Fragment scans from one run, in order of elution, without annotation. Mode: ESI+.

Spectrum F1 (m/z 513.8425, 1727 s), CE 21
mz 67.9982 abund 9
mz 84.8794 abund 10
mz 203.0853 abund 100
mz 234.1671 abund 11
mz 303.6815 abund 11
mz 343.8530 abund 10

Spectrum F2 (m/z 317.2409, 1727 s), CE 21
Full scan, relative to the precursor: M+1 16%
mz 68.8873 abund 33
mz 102.1277 abund 100
mz 145.0494 abund 30
mz 152.1989 abund 30
mz 167.8647 abund 36
mz 295.9201 abund 30

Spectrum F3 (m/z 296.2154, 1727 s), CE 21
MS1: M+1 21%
mz 90.9768 abund 15
mz 125.1074 abund 26
mz 207.1856 abund 45
mz 270.9474 abund 6
mz 296.2152 abund 100

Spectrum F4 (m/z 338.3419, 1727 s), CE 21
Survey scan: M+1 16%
mz 57.9055 abund 6
mz 86.0267 abund 5
mz 134.8926 abund 6
mz 177.0435 abund 7
mz 338.3416 abund 100

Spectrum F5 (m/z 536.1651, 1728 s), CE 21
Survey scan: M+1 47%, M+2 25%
mz 78.9583 abund 25
mz 105.8921 abund 26
mz 281.0500 abund 45
mz 331.0075 abund 26
mz 395.4602 abund 25
mz 472.7849 abund 29
mz 536.1652 abund 100

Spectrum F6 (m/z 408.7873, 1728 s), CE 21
mz 85.0862 abund 18
mz 92.0219 abund 16
mz 95.0518 abund 16
mz 203.0856 abund 100
mz 270.7468 abund 16
mz 292.7732 abund 16

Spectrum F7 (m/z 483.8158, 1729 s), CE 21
mz 141.0846 abund 58
mz 149.8958 abund 83
mz 187.0788 abund 67
mz 202.0898 abund 100
mz 244.7867 abund 69
mz 258.3247 abund 70
mz 276.3037 abund 68

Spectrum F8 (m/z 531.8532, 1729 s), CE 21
mz 75.5775 abund 90
mz 89.9002 abund 97
mz 108.6114 abund 100
mz 141.8268 abund 97
mz 145.4311 abund 93
mz 228.2596 abund 94

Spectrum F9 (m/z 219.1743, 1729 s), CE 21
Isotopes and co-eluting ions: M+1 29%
mz 114.9636 abund 7
mz 203.0854 abund 39
mz 219.1740 abund 100

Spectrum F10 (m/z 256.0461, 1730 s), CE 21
mz 146.9434 abund 10
mz 194.0092 abund 79
mz 203.0855 abund 42
mz 238.1036 abund 10
mz 256.0457 abund 100

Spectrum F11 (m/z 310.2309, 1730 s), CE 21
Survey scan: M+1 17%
mz 53.9890 abund 16
mz 125.1073 abund 33
mz 207.1855 abund 60
mz 226.8874 abund 16
mz 268.8736 abund 22
mz 310.2314 abund 100

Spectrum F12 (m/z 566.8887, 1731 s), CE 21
mz 62.0680 abund 100
mz 183.9801 abund 93
mz 338.0956 abund 94

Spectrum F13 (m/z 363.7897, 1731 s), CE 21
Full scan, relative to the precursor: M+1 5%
mz 147.8145 abund 18
mz 172.0456 abund 15
mz 183.1187 abund 18
mz 186.9538 abund 15
mz 203.0859 abund 100

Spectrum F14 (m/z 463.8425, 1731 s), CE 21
mz 64.0255 abund 16
mz 71.9834 abund 18
mz 74.0964 abund 100
mz 118.9565 abund 16
mz 143.8241 abund 17
mz 160.0906 abund 19
mz 236.9607 abund 17
mz 422.8055 abund 24

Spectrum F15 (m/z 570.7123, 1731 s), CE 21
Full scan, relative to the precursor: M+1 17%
mz 102.9892 abund 43
mz 136.1411 abund 40
mz 156.0596 abund 38
mz 228.0424 abund 34
mz 318.7928 abund 49
mz 373.4496 abund 35
mz 385.8741 abund 35
mz 496.7119 abund 49
mz 570.7137 abund 100

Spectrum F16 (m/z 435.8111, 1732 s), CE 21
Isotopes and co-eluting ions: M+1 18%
mz 60.7964 abund 12
mz 69.2826 abund 12
mz 70.1754 abund 11
mz 75.7007 abund 13
mz 97.6427 abund 13
mz 151.6437 abund 14
mz 160.5154 abund 12
mz 189.5372 abund 14
mz 203.0851 abund 100
mz 286.6236 abund 13

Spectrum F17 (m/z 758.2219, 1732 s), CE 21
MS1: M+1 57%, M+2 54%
mz 149.0450 abund 4
mz 167.0555 abund 4
mz 203.0851 abund 14
mz 221.0851 abund 6
mz 225.0428 abund 5
mz 239.0949 abund 6
mz 281.0515 abund 11
mz 299.0617 abund 26
mz 355.0710 abund 12
mz 359.0282 abund 14
mz 415.0368 abund 11
mz 429.0892 abund 10
mz 503.1056 abund 12
mz 758.2220 abund 100

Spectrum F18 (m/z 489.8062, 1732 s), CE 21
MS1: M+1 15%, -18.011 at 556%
mz 100.8658 abund 17
mz 112.9984 abund 17
mz 159.8533 abund 17
mz 160.8315 abund 21
mz 203.0853 abund 100
mz 292.3587 abund 18
mz 489.8129 abund 21

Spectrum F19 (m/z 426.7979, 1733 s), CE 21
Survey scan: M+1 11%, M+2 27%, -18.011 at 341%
mz 81.0100 abund 80
mz 90.9767 abund 92
mz 121.0401 abund 90
mz 230.2553 abund 87
mz 242.2287 abund 99
mz 300.6758 abund 84
mz 369.4141 abund 100

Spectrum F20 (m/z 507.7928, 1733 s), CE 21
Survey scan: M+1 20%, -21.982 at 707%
mz 64.6495 abund 76
mz 94.3860 abund 100
mz 96.4775 abund 80
mz 118.8738 abund 77
mz 139.2286 abund 90
mz 173.7116 abund 86
mz 191.5024 abund 73
mz 299.2649 abund 75
mz 379.1144 abund 89

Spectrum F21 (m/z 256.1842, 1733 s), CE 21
mz 56.9398 abund 2
mz 78.9336 abund 2
mz 125.1071 abund 2
mz 194.0094 abund 11
mz 256.1842 abund 100

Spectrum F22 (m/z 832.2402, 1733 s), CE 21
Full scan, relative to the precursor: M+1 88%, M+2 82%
mz 209.8287 abund 5
mz 221.0851 abund 10
mz 239.0953 abund 10
mz 281.0508 abund 8
mz 294.2563 abund 5
mz 299.0617 abund 12
mz 329.1958 abund 5
mz 355.0698 abund 42
mz 359.0277 abund 8
mz 415.0375 abund 7
mz 429.0898 abund 9
mz 673.5742 abund 6
mz 675.8286 abund 5
mz 832.2401 abund 100

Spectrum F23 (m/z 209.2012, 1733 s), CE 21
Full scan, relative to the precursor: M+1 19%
mz 94.0288 abund 2
mz 95.0902 abund 2
mz 147.0150 abund 2
mz 149.0236 abund 3
mz 190.1816 abund 2
mz 201.0701 abund 3
mz 205.2507 abund 2
mz 209.2013 abund 100

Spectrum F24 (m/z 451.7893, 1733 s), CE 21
mz 60.0808 abund 27
mz 94.1278 abund 17
mz 180.1011 abund 13
mz 203.0854 abund 100

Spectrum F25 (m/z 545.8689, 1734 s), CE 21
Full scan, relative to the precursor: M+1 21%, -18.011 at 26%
mz 129.9043 abund 98
mz 187.0678 abund 100
mz 292.9159 abund 100

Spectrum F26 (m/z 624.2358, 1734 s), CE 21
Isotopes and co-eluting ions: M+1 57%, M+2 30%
mz 100.0534 abund 28
mz 176.9813 abund 35
mz 221.0840 abund 59
mz 239.0955 abund 48
mz 240.7921 abund 31
mz 295.1025 abund 44
mz 300.1305 abund 31
mz 326.4059 abund 30
mz 369.1219 abund 47
mz 415.9844 abund 37
mz 508.1428 abund 38
mz 544.1269 abund 31
mz 624.2345 abund 100

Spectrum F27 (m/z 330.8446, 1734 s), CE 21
mz 180.0826 abund 14
mz 203.0850 abund 100
mz 210.1251 abund 17
mz 216.1015 abund 14
mz 218.8584 abund 13
mz 263.2597 abund 15

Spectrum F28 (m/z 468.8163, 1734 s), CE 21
mz 86.1179 abund 18
mz 101.0706 abund 16
mz 200.9398 abund 16
mz 203.0854 abund 100
mz 356.3283 abund 16

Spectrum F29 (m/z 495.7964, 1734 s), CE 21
mz 147.1817 abund 84
mz 224.0932 abund 100
mz 361.7863 abund 86
mz 412.2820 abund 83
mz 444.0912 abund 95

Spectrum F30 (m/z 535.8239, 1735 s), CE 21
mz 246.9306 abund 35
mz 299.0609 abund 80
mz 319.3795 abund 36
mz 330.8452 abund 100
mz 535.8235 abund 83

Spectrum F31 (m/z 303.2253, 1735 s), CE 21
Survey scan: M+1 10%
mz 102.1277 abund 49
mz 119.8564 abund 16
mz 166.9250 abund 17
mz 201.7679 abund 18
mz 203.0853 abund 100
mz 209.2119 abund 15
mz 241.8841 abund 15

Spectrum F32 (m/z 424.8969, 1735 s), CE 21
mz 68.8802 abund 39
mz 155.0021 abund 42
mz 158.9641 abund 100
mz 243.0064 abund 42
mz 269.7840 abund 35
mz 363.7911 abund 46
mz 409.0721 abund 47
mz 424.8971 abund 64

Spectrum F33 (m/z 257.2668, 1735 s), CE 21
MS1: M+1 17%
mz 241.1752 abund 7
mz 257.2667 abund 100

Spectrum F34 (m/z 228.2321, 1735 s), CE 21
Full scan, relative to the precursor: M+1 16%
mz 158.8637 abund 6
mz 199.9976 abund 5
mz 228.2321 abund 100

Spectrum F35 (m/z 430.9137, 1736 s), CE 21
mz 98.9843 abund 32
mz 158.9636 abund 100
mz 190.1824 abund 20

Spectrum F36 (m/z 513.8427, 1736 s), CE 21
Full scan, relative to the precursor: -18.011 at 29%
mz 79.0857 abund 13
mz 96.0924 abund 13
mz 153.8025 abund 14
mz 203.0852 abund 100
mz 462.7859 abund 13

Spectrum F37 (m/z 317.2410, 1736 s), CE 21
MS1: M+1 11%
mz 61.0317 abund 17
mz 99.0130 abund 17
mz 102.1277 abund 66
mz 203.0853 abund 100

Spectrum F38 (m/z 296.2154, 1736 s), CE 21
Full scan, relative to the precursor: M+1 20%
mz 62.9361 abund 6
mz 90.9768 abund 18
mz 125.1075 abund 26
mz 161.9568 abund 6
mz 203.0851 abund 42
mz 207.1856 abund 38
mz 296.2157 abund 100

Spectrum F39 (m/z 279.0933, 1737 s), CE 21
mz 57.0700 abund 13
mz 117.0373 abund 10
mz 132.0140 abund 8
mz 149.0233 abund 100
mz 167.0342 abund 31
mz 197.9481 abund 9
mz 223.0752 abund 11
mz 279.0932 abund 96

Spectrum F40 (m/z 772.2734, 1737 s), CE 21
mz 130.8895 abund 82
mz 151.1760 abund 85
mz 295.1022 abund 92
mz 304.3571 abund 73
mz 347.8583 abund 93
mz 542.5751 abund 76
mz 756.2557 abund 100

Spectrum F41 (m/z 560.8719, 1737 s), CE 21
mz 65.0400 abund 71
mz 66.9034 abund 66
mz 118.9259 abund 73
mz 167.0489 abund 81
mz 186.0488 abund 81
mz 227.2503 abund 75
mz 256.2918 abund 83
mz 288.9208 abund 75
mz 305.7119 abund 100
mz 353.1629 abund 75
mz 491.1036 abund 73
mz 491.8626 abund 72

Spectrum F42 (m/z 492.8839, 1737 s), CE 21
mz 102.1277 abund 100
mz 110.1167 abund 9
mz 134.9243 abund 8
mz 158.9641 abund 18
mz 195.8077 abund 7
mz 492.8817 abund 14

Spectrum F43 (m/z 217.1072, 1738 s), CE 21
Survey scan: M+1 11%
mz 49.0558 abund 6
mz 70.0981 abund 6
mz 98.0080 abund 7
mz 155.0705 abund 18
mz 173.0808 abund 20
mz 217.1057 abund 100

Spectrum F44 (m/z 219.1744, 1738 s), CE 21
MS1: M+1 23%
mz 66.7334 abund 8
mz 73.4935 abund 8
mz 83.4102 abund 7
mz 85.4121 abund 7
mz 125.8008 abund 8
mz 152.4318 abund 9
mz 219.1742 abund 100

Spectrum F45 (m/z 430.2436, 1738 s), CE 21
mz 55.0143 abund 16
mz 56.0297 abund 16
mz 102.8638 abund 15
mz 115.9796 abund 18
mz 158.9643 abund 31
mz 203.0857 abund 100
mz 263.2599 abund 16
mz 430.2428 abund 25

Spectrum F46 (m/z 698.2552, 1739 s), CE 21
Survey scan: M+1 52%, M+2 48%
mz 82.0508 abund 20
mz 114.8532 abund 19
mz 149.0447 abund 45
mz 149.9042 abund 23
mz 218.9812 abund 21
mz 221.0844 abund 39
mz 225.0432 abund 36
mz 239.0954 abund 29
mz 295.1031 abund 64
mz 369.1220 abund 32
mz 439.7885 abund 21
mz 532.7921 abund 20
mz 545.8120 abund 23
mz 698.2513 abund 100

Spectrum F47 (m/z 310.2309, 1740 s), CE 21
mz 51.0387 abund 25
mz 71.8776 abund 25
mz 75.9995 abund 29
mz 101.8750 abund 29
mz 102.0698 abund 26
mz 125.1073 abund 26
mz 207.1859 abund 79
mz 266.0515 abund 24
mz 305.2247 abund 29
mz 310.2313 abund 100

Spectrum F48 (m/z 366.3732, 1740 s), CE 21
mz 62.9245 abund 28
mz 118.0233 abund 27
mz 123.1218 abund 25
mz 175.1738 abund 27
mz 320.2021 abund 27
mz 342.0425 abund 27
mz 366.3729 abund 100

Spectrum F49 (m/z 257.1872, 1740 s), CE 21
mz 69.8981 abund 10
mz 81.9833 abund 10
mz 90.0268 abund 9
mz 140.0252 abund 9
mz 203.0850 abund 47
mz 240.2192 abund 10
mz 257.1877 abund 100

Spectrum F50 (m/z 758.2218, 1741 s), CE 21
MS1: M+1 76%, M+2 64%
mz 149.0448 abund 9
mz 167.0555 abund 6
mz 203.0851 abund 20
mz 225.0426 abund 7
mz 239.0949 abund 8
mz 281.0514 abund 16
mz 299.0617 abund 39
mz 341.0179 abund 5
mz 355.0695 abund 13
mz 359.0291 abund 16
mz 415.0354 abund 14
mz 429.0886 abund 12
mz 503.1084 abund 13
mz 758.2215 abund 100

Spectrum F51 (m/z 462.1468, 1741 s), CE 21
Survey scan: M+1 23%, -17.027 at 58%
mz 54.4309 abund 76
mz 63.7660 abund 83
mz 73.3406 abund 79
mz 76.7636 abund 75
mz 93.8294 abund 85
mz 120.4236 abund 82
mz 125.0905 abund 75
mz 164.5804 abund 75
mz 168.2293 abund 100
mz 177.1104 abund 81
mz 379.3900 abund 86

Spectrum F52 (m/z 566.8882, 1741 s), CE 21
mz 79.1147 abund 97
mz 110.9196 abund 88
mz 136.8405 abund 88
mz 190.1882 abund 94
mz 200.9487 abund 88
mz 201.9645 abund 89
mz 311.1044 abund 100

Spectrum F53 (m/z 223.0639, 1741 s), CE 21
mz 75.0402 abund 19
mz 203.0855 abund 100
mz 205.1588 abund 18
mz 223.0632 abund 90

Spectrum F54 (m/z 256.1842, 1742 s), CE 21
mz 125.9449 abund 1
mz 141.0068 abund 1
mz 162.9762 abund 1
mz 184.8962 abund 1
mz 194.0093 abund 12
mz 256.1841 abund 100

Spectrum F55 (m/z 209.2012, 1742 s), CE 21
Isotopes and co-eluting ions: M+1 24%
mz 73.9528 abund 2
mz 132.9260 abund 2
mz 135.8959 abund 2
mz 149.0238 abund 2
mz 166.8321 abund 2
mz 209.2011 abund 100

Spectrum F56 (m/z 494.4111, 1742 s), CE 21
mz 69.0577 abund 17
mz 83.9700 abund 16
mz 95.9781 abund 18
mz 165.8057 abund 16
mz 203.0851 abund 100
mz 216.1301 abund 16
mz 301.0564 abund 18
mz 423.7114 abund 18
mz 461.0746 abund 18

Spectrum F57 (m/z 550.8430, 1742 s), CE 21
mz 71.9738 abund 19
mz 80.9478 abund 21
mz 99.0499 abund 15
mz 198.0988 abund 17
mz 203.0854 abund 100
mz 223.9547 abund 18
mz 224.0475 abund 16
mz 228.0875 abund 18

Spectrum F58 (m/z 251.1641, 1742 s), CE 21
mz 87.0996 abund 18
mz 199.8003 abund 20
mz 203.0850 abund 96
mz 238.1434 abund 19
mz 251.1632 abund 100

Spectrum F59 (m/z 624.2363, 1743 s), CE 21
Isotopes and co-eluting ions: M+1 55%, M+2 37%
mz 93.9324 abund 27
mz 112.0606 abund 23
mz 203.9356 abund 28
mz 221.0854 abund 37
mz 225.0430 abund 39
mz 240.1100 abund 25
mz 330.6750 abund 25
mz 624.2356 abund 100

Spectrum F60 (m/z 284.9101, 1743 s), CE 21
mz 70.0237 abund 18
mz 76.0211 abund 18
mz 80.9481 abund 26
mz 87.0210 abund 14
mz 97.0265 abund 16
mz 111.8534 abund 17
mz 113.1277 abund 17
mz 199.8944 abund 17
mz 203.0857 abund 100

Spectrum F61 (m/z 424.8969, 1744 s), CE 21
mz 90.9766 abund 23
mz 152.1990 abund 17
mz 158.9641 abund 84
mz 203.0852 abund 100
mz 334.2924 abund 18
mz 424.8955 abund 47

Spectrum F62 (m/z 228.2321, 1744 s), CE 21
mz 51.5004 abund 6
mz 55.9971 abund 7
mz 96.8465 abund 6
mz 106.3982 abund 7
mz 120.3805 abund 6
mz 128.2037 abund 7
mz 134.3708 abund 7
mz 228.2320 abund 100

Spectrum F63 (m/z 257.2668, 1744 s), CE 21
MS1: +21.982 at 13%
mz 130.9820 abund 9
mz 143.0360 abund 9
mz 171.9634 abund 9
mz 202.0780 abund 57
mz 257.2668 abund 100

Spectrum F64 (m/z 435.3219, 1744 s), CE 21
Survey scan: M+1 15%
mz 93.9758 abund 23
mz 98.9843 abund 24
mz 109.9031 abund 22
mz 202.0777 abund 100
mz 203.0854 abund 52

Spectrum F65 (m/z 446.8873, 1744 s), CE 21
mz 81.0990 abund 22
mz 149.0233 abund 43
mz 201.0131 abund 28
mz 202.0779 abund 100
mz 203.0838 abund 27
mz 215.0255 abund 24

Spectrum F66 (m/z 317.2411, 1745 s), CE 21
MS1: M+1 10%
mz 102.1277 abund 48
mz 145.8254 abund 15
mz 154.0340 abund 18
mz 171.9520 abund 14
mz 202.0773 abund 100
mz 299.1625 abund 21

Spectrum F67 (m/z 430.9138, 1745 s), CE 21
mz 105.0962 abund 18
mz 118.0040 abund 16
mz 158.9639 abund 88
mz 160.0754 abund 17
mz 202.0774 abund 100
mz 310.6688 abund 20

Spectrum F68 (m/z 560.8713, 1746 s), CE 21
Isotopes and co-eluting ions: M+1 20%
mz 72.9578 abund 19
mz 82.8800 abund 18
mz 103.0996 abund 17
mz 201.1345 abund 18
mz 202.0772 abund 100
mz 203.0852 abund 20
mz 377.1338 abund 19
mz 424.8952 abund 23

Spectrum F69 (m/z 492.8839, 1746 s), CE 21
mz 102.1276 abund 100
mz 158.9641 abund 20
mz 202.0781 abund 37
mz 203.0837 abund 6
mz 324.7201 abund 6
mz 492.8852 abund 11

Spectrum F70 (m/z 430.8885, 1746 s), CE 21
mz 50.9495 abund 17
mz 98.9839 abund 22
mz 158.9642 abund 88
mz 202.0776 abund 100
mz 361.0275 abund 23
mz 370.9391 abund 21
mz 389.1895 abund 20
mz 430.8854 abund 20

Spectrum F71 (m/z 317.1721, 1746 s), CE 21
mz 75.9650 abund 23
mz 80.9531 abund 16
mz 102.1276 abund 83
mz 139.1027 abund 17
mz 202.0776 abund 100
mz 254.0816 abund 21
mz 299.1633 abund 21
mz 317.1724 abund 24

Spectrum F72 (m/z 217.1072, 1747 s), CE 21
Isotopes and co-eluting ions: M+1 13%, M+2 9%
mz 80.9479 abund 6
mz 101.9133 abund 6
mz 103.9640 abund 6
mz 155.0701 abund 17
mz 173.0810 abund 15
mz 178.7835 abund 5
mz 213.8043 abund 5
mz 217.1059 abund 100

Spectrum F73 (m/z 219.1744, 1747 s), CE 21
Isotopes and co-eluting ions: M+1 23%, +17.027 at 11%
mz 50.9771 abund 7
mz 87.8748 abund 8
mz 198.9050 abund 7
mz 219.1742 abund 100

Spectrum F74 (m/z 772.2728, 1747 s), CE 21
mz 95.9601 abund 62
mz 117.9304 abund 83
mz 252.8680 abund 68
mz 624.9280 abund 73
mz 735.5754 abund 82
mz 772.2808 abund 100

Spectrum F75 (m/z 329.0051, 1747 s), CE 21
mz 51.9146 abund 96
mz 57.3855 abund 85
mz 63.0300 abund 95
mz 66.4577 abund 91
mz 74.8160 abund 86
mz 79.6508 abund 88
mz 82.6317 abund 90
mz 112.2530 abund 100
mz 139.4462 abund 86
mz 151.5714 abund 99
mz 176.7703 abund 99
mz 200.4297 abund 83
mz 231.5110 abund 84
mz 306.6042 abund 92

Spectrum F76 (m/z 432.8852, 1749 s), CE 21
mz 78.5901 abund 99
mz 83.4203 abund 100
mz 131.0858 abund 76
mz 210.5925 abund 89
mz 278.7738 abund 89
mz 328.7592 abund 98

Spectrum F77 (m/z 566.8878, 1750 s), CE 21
mz 64.4015 abund 65
mz 75.1885 abund 78
mz 102.6882 abund 74
mz 116.6327 abund 100
mz 172.4075 abund 71
mz 185.2184 abund 81
mz 202.0655 abund 99
mz 378.3285 abund 79

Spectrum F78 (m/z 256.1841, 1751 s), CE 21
mz 63.0664 abund 2
mz 74.9666 abund 2
mz 194.0092 abund 11
mz 226.9683 abund 2
mz 256.1842 abund 100

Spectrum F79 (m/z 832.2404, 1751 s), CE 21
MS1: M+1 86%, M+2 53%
mz 110.9209 abund 5
mz 149.0454 abund 8
mz 221.0847 abund 14
mz 225.0432 abund 8
mz 281.0506 abund 10
mz 299.0616 abund 14
mz 345.9753 abund 6
mz 355.0695 abund 53
mz 359.0284 abund 10
mz 366.4116 abund 5
mz 415.0373 abund 11
mz 647.7704 abund 5
mz 721.1782 abund 6
mz 832.2389 abund 100

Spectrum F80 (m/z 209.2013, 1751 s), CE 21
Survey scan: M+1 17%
mz 46.9680 abund 2
mz 99.9098 abund 2
mz 149.0230 abund 3
mz 191.1069 abund 3
mz 209.2012 abund 100

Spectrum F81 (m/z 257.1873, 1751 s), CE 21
mz 103.0041 abund 11
mz 161.9659 abund 11
mz 203.0851 abund 50
mz 249.7710 abund 10
mz 257.1874 abund 100

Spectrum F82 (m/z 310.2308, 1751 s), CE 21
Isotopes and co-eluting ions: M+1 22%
mz 56.0482 abund 20
mz 203.0858 abund 83
mz 207.1857 abund 42
mz 310.2314 abund 100

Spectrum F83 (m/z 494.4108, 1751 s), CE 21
mz 102.1279 abund 100
mz 117.1582 abund 67
mz 118.8640 abund 71
mz 173.1732 abund 74
mz 175.8926 abund 60
mz 186.0946 abund 79
mz 277.3292 abund 60
mz 350.1685 abund 73

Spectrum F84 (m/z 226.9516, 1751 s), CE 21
mz 67.9171 abund 44
mz 88.0185 abund 43
mz 90.9767 abund 100
mz 149.1186 abund 43
mz 158.9643 abund 61
mz 194.1011 abund 46

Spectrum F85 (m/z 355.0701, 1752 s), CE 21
mz 73.0468 abund 16
mz 203.0854 abund 50
mz 285.0105 abund 23
mz 321.9418 abund 8
mz 355.0699 abund 100

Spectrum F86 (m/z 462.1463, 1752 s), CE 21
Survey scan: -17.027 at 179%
mz 66.0397 abund 21
mz 75.0037 abund 19
mz 203.0855 abund 100
mz 222.9822 abund 19
mz 278.9499 abund 19
mz 455.7491 abund 18

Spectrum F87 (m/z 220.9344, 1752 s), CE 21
mz 51.0357 abund 35
mz 90.9768 abund 100
mz 165.0549 abund 62
mz 199.1585 abund 42

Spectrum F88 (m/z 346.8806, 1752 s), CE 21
mz 80.9478 abund 42
mz 203.0849 abund 100
mz 267.9029 abund 17
mz 283.3047 abund 19

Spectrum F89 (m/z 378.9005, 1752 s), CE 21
mz 58.0848 abund 87
mz 171.0085 abund 84
mz 295.0294 abund 100
mz 297.1139 abund 99
mz 312.9515 abund 87

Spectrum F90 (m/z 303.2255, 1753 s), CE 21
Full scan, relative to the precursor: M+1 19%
mz 54.4698 abund 12
mz 102.1278 abund 29
mz 102.2599 abund 15
mz 203.0854 abund 100
mz 215.5460 abund 15
mz 262.4907 abund 16

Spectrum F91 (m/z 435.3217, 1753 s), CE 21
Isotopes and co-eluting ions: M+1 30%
mz 52.4292 abund 84
mz 54.7775 abund 78
mz 61.7806 abund 85
mz 80.1963 abund 82
mz 82.6507 abund 84
mz 113.4398 abund 76
mz 183.9219 abund 76
mz 226.8790 abund 100
mz 318.3456 abund 84

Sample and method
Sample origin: Homo sapiens; human cytomegalovirus
Instrument: Thermo Orbitrap Exploris 240
This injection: material: cultured primary fibroblast cells; dose: 100 ug/mL; time: 72 hours post infection; strain: primary human foreskin fibroblasts (HFF); method: positive mode, reversed phase C18; treatment: HCMV infection with phosphonoacetic acid
Dataset: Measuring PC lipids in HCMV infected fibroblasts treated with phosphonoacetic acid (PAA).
